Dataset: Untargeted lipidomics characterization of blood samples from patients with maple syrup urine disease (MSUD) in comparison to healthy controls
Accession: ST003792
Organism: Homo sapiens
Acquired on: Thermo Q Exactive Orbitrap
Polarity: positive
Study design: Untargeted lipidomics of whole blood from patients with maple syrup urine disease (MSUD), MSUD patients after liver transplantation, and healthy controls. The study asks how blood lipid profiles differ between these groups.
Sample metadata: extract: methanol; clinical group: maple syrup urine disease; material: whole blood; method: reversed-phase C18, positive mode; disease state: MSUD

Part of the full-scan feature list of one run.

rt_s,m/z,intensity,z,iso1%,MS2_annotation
16,373.9778,3.0e5,-,-,
16,580.7335,2.9e5,-,-,
16,195.9773,2.9e5,-,-,
16,662.7379,2.7e5,-,-,
16,526.9113,2.7e5,-,-,
16,556.8572,2.7e5,-,-,
16,462.9216,2.6e5,-,-,
16,366.9753,2.5e5,-,-,
16,231.9884,2.4e5,-,-,
16,127.8591,2.3e5,-,-,
16,578.7361,2.3e5,-,-,
16,266.8390,2.2e5,-,-,
18,316.9198,2.7e7,1,7,
18,218.9430,1.7e7,1,4,
18,176.8751,9.2e6,-,-,
18,300.9459,9.1e6,1,6,
18,398.9229,6.6e6,1,9,
18,496.8997,5.9e6,1,11,
18,480.9259,2.5e6,1,12,
18,160.9012,2.5e6,-,-,
18,178.8732,2.1e6,-,-,
18,202.9691,2.0e6,-,-,
18,284.9721,1.9e6,1,8,
18,382.9489,1.7e6,1,7,
18,488.8293,1.6e6,-,-,
18,274.9093,1.5e6,-,-,
18,586.8062,1.5e6,1,11,
18,290.8832,1.2e6,-,-,
18,356.8547,1.1e6,-,-,
18,602.7798,1.1e6,-,-,
18,490.8270,1.1e6,-,-,
18,570.8324,1.0e6,-,-,
18,504.8033,9.9e5,-,-,
18,454.8318,9.2e5,-,-,
18,684.7823,8.4e5,-,-,
18,340.8810,8.2e5,-,-,
18,506.8009,8.1e5,-,-,
18,604.7785,7.5e5,-,-,
18,650.7849,7.4e5,-,-,
18,634.8111,6.9e5,-,-,
18,372.8288,6.7e5,-,-,
18,668.8086,6.6e5,-,-,
18,552.8086,6.5e5,-,-,
18,562.9288,6.4e5,-,-,
18,406.8263,6.4e5,-,-,
18,686.7824,5.7e5,-,-,
18,438.8578,5.7e5,-,-,
18,258.9356,5.7e5,-,-,
18,536.8350,5.6e5,-,-,
18,464.9520,5.1e5,-,-,
18,470.8058,5.0e5,-,-,
18,660.9052,4.8e5,-,-,
18,784.7591,4.6e5,-,-,
18,470.8631,4.5e5,-,-,
18,408.8239,4.4e5,-,-,
18,782.7587,4.4e5,-,-,
18,670.8084,4.4e5,-,-,
18,360.9456,4.3e5,-,-,
18,748.7615,4.1e5,-,-,
18,652.8348,3.9e5,-,-,
18,376.9187,3.8e5,-,-,
18,358.8527,3.7e5,-,-,
18,180.9661,3.7e5,-,-,
18,732.7883,3.6e5,-,-,
18,162.8993,3.6e5,-,-,
18,392.8316,3.6e5,-,-,
18,652.7851,3.4e5,-,-,
18,276.9077,3.4e5,-,-,
18,590.8026,3.3e5,-,-,
18,408.8056,3.3e5,-,-,
18,312.8446,3.3e5,-,-,
18,444.9092,3.3e5,-,-,
18,856.8585,3.2e5,-,-,
18,492.8252,3.2e5,-,-,
18,700.7554,3.1e5,-,-,
18,768.7848,3.0e5,-,-,
18,250.8074,2.9e5,-,-,
18,192.9065,2.9e5,-,-,
18,508.7987,2.9e5,-,-,
18,864.7615,2.9e5,-,-,
18,294.8550,2.9e5,-,-,
18,342.8785,2.7e5,-,-,
18,880.7359,2.7e5,-,-,
18,542.8843,2.7e5,-,-,
18,636.8097,2.7e5,-,-,
18,490.8081,2.6e5,-,-,
18,324.9070,2.6e5,-,-,
18,702.7571,2.6e5,-,-,
18,882.7354,2.6e5,-,-,
18,846.7386,2.5e5,-,-,
18,454.8887,2.4e5,-,-,
18,538.8331,2.4e5,-,-,
18,520.8612,2.4e5,-,-,
18,348.7841,2.4e5,-,-,
18,866.7616,2.3e5,-,-,
18,446.7614,2.3e5,-,-,
18,598.8728,2.3e5,-,-,
18,794.8261,2.2e5,-,-,
19,136.9399,3.8e7,1,3,
19,234.9169,2.9e7,1,4,
19,332.8936,2.7e7,1,7,
19,414.8966,1.2e7,1,8,
19,512.8738,8.3e6,1,10,
19,610.8503,5.8e6,1,14,
19,528.8476,5.4e6,1,12,
19,430.8707,4.8e6,1,10,
19,626.8241,4.1e6,1,13,
19,594.8765,4.1e6,1,14,
19,708.8267,2.5e6,1,14,
19,692.8529,2.3e6,1,15,
19,578.9026,2.1e6,1,11,
19,676.8792,1.4e6,1,16,
19,806.8032,1.3e6,-,-,
19,790.8294,1.3e6,1,15,
19,724.8002,1.3e6,1,13,
19,774.8558,9.1e5,-,-,
19,336.8894,8.1e5,-,-,
19,888.8059,7.9e5,-,-,
19,808.8019,6.7e5,-,-,
19,904.7802,5.6e5,-,-,
19,872.8327,5.4e5,-,-,
19,238.9131,5.2e5,-,-,
19,822.7766,5.1e5,-,-,
19,712.8238,4.2e5,-,-,
19,630.8214,4.1e5,-,-,
19,516.8694,4.1e5,-,-,
19,223.0243,4.1e5,-,-,
19,890.8045,4.1e5,-,-,
19,418.8922,4.0e5,-,-,
19,614.8473,4.0e5,-,-,
19,776.8536,4.0e5,-,-,
19,758.8818,3.9e5,-,-,
19,906.7788,3.7e5,-,-,
19,986.7827,3.7e5,-,-,
19,320.9156,3.6e5,-,-,
19,493.1817,3.6e5,-,-,
19,532.8429,3.5e5,-,-,
19,318.8782,3.3e5,-,-,
19,874.8301,2.9e5,-,-,
19,302.9047,2.8e5,-,-,
19,970.8088,2.7e5,-,-,
19,456.8296,2.7e5,-,-,
19,140.9362,2.7e5,-,-,
19,810.8003,2.5e5,-,-,
19,310.8283,2.5e5,-,-,
19,411.2960,2.4e5,-,-,
20,298.1774,4.1e5,-,-,
21,278.9513,2.7e5,-,-,
24,409.2710,4.8e5,1,28,
25,147.1127,2.5e5,-,-,
32,453.1669,1.5e7,1,27,
32,473.2643,1.6e6,1,28,
32,432.2378,9.5e5,1,28,
32,867.3702,5.2e5,1,53,
32,502.3159,3.1e5,1,27,
33,381.2510,5.4e5,1,20,
34,233.0785,3.2e5,1,10,
36,387.1927,8.3e5,1,22,
36,425.1485,5.6e5,1,22,
36,184.0818,4.3e5,-,-,
36,165.0509,3.3e5,-,-,
37,415.2111,4.3e6,1,27,
39,378.2402,3.1e5,1,19,
45,225.1083,3.2e5,1,11,
49,676.2339,7.2e5,1,44,
50,616.1764,2.6e6,1,41,
52,372.3107,3.7e5,1,23,
59,380.2559,2.8e6,1,20,SPBP 18:1;O2; C18H38NO5P [M+H]+
59,468.3084,3.1e5,1,24,LPC 14:0; C22H46NO7P [M+H]+
59,264.2685,3.0e5,1,18,
61,398.3264,7.1e5,1,25,CAR 16:1; C23H43NO4 [M+H]+
66,494.3238,3.9e5,1,29,
68,382.2714,1.3e6,1,21,
70,424.3416,6.9e6,1,28,C25H46NO4+
70,448.3416,4.4e5,1,27,
73,482.3240,4.4e5,1,26,
74,544.3396,1.2e6,1,29,
76,520.3398,4.4e6,1,30,
76,526.2926,3.1e5,1,34,LPE 22:6; C27H44NO7P [M+H]+
77,502.2926,1.8e6,1,27,
78,478.2927,1.0e6,1,26,
79,450.3575,5.2e5,-,-,C27H48NO4+
79,515.1343,3.0e5,-,-,
81,400.3418,1.1e7,1,26,CAR 16:0; C23H45NO4 [M+H]+
82,528.3080,2.8e5,1,31,LPE 22:5; C27H46NO7P [M+H]+
83,546.3548,5.0e5,1,35,
83,244.1393,3.2e5,1,12,
85,496.3388,7.2e7,1,27,
85,518.3209,2.9e6,1,27,
85,534.2948,2.0e6,1,29,
86,426.3569,3.1e7,1,28,C25H48NO4+
86,300.2892,4.3e5,1,21,
86,282.2787,3.9e5,1,22,
86,448.3389,2.9e5,1,25,
87,526.3133,3.9e6,1,27,
87,594.3756,4.2e5,-,-,
87,601.3338,2.7e5,-,-,
88,454.2922,5.3e6,1,24,
88,414.3573,4.4e5,1,30,CAR 17:0; C24H47NO4 [M+H]+
88,624.3499,4.3e5,-,-,
